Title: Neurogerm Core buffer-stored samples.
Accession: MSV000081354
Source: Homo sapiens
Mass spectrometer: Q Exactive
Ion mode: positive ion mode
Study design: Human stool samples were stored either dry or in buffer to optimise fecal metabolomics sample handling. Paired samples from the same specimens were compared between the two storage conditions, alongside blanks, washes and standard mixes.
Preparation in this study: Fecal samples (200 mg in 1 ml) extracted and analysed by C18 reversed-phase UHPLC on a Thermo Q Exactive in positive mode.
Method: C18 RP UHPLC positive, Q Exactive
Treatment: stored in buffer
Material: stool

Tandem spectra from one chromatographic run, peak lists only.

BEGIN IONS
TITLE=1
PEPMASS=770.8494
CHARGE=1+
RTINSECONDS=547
90.9766 46
158.9641 52
226.9515 100
294.9387 4
362.9265 17
430.9138 8
END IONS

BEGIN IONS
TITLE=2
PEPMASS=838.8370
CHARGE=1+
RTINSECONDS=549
90.9766 37
158.9641 49
226.9514 100
294.9378 3
362.9263 19
430.9131 12
END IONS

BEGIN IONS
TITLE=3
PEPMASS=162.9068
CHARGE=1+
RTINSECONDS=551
90.9769 9
107.0034 9
139.9880 100
END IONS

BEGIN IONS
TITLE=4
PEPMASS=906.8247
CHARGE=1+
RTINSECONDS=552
90.9766 39
158.9642 51
226.9516 100
362.9259 15
430.9121 10
END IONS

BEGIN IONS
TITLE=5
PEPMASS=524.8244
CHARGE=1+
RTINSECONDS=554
64.9778 3
69.0348 3
90.9766 4
91.9345 4
95.0288 4
184.8889 100
217.1333 4
252.8759 80
308.1273 4
320.8636 33
375.8034 4
440.1324 4
END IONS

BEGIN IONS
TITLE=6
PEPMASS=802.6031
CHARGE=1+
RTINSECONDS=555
82.9451 6
90.9765 57
136.8986 5
139.1068 5
158.9641 51
214.8127 5
219.0711 6
226.9516 100
227.2002 51
228.0403 5
289.7878 5
362.9251 10
723.3009 7
END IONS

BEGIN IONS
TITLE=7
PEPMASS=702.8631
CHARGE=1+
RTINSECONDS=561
90.9766 50
158.9641 55
226.9515 100
294.9385 5
362.9262 15
430.9148 3
END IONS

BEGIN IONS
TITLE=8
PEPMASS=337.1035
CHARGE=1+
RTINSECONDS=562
64.9777 7
90.9766 75
91.9801 9
120.8420 6
132.9873 6
158.9642 41
184.8884 13
226.9524 12
296.1509 10
337.1048 100
END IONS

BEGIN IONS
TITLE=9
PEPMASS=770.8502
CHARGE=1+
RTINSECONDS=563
90.9766 43
158.9641 51
226.9515 100
294.9380 5
362.9269 15
430.9131 6
END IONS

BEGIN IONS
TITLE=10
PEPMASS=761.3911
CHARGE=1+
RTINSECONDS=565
60.0560 9
62.9339 4
80.9480 8
90.9767 31
103.9838 4
120.0284 4
158.9646 22
216.9225 17
226.9521 26
232.8040 4
267.1328 9
287.2097 5
323.1948 8
324.2017 7
325.2099 7
352.9000 4
504.4177 4
625.4189 100
626.4225 17
654.9840 5
693.4022 7
END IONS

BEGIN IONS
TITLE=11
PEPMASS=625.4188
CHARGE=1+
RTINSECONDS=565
60.0559 3
77.9690 11
80.9480 12
89.9690 3
90.9769 19
103.9844 9
116.9924 9
127.8763 2
128.9627 2
131.0076 3
158.9642 18
216.9232 19
226.9514 31
253.1172 3
267.1327 42
323.1951 20
324.2026 20
325.2110 15
361.4276 2
448.7527 2
487.5909 2
625.4174 100
END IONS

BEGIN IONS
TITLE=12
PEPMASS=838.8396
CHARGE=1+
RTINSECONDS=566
90.9766 48
158.9643 52
226.9517 100
362.9280 20
430.9148 10
END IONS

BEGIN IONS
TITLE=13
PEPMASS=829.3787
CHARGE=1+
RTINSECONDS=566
90.9764 22
158.9640 25
171.0018 6
216.9225 24
226.9507 29
267.1316 7
319.9290 5
323.1942 12
324.2029 10
352.8970 8
624.5989 6
625.4193 100
626.4210 20
693.4120 6
END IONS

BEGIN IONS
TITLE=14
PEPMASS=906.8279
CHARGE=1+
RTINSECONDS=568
90.9767 45
158.9641 39
226.9515 100
362.9278 21
430.9133 6
END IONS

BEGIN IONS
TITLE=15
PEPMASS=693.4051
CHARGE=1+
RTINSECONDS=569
60.0560 3
77.9689 5
80.9480 7
90.9765 30
103.9844 5
116.9921 7
158.9641 22
216.9230 14
226.9512 34
267.1325 29
269.2617 4
304.1509 3
323.1956 17
324.2018 14
325.2107 8
625.4181 100
626.4214 18
648.5553 4
END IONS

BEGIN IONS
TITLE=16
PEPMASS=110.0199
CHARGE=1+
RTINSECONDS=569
69.0451 7
77.9989 7
87.0041 100
88.0045 6
96.0092 17
97.0097 5
END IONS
